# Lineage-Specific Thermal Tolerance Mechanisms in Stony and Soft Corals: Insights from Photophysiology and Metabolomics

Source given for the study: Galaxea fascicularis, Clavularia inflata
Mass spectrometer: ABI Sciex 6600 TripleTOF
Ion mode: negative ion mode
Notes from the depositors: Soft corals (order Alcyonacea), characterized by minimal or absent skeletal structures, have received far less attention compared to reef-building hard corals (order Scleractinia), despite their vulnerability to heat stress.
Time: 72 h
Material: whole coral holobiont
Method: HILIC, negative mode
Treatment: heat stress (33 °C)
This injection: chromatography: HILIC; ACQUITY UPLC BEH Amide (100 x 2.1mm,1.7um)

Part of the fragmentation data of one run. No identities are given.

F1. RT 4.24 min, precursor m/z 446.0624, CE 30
288.0741 100
217.0023 14
59.0160 4

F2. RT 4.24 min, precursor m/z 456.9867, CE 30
216.9990 100
130.0864 15

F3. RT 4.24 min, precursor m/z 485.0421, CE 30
343.0447 31
201.0324 47
201.0202 100

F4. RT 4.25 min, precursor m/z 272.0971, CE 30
212.0807 12
130.0891 100
59.0112 4

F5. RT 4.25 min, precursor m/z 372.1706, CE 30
240.9925 32
212.0685 100
187.0793 28
187.0677 9

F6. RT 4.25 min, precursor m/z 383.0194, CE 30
283.0226 27
262.9530 13
241.0034 12
212.0756 58
159.0133 100
61.9895 28
59.0128 30

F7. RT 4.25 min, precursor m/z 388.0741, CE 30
300.2221 53
288.0753 39
212.0810 100
130.0841 17
59.0143 21

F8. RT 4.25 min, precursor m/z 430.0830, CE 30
288.0769 100
288.0556 5
272.0984 34
217.0011 10
130.0864 41

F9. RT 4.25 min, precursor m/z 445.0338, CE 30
302.0326 20
301.0360 100

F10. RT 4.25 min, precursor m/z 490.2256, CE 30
446.2115 100
402.2051 16
315.1195 18
167.0474 5
130.0889 6
127.0514 7
126.0214 9

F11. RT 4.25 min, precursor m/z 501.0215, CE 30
401.1199 13
359.0080 66
358.9909 18
217.0029 100
201.0233 27
130.0873 7

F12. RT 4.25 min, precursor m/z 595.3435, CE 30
595.3394 100
412.2939 3
412.2477 10
130.0881 2
78.9598 1
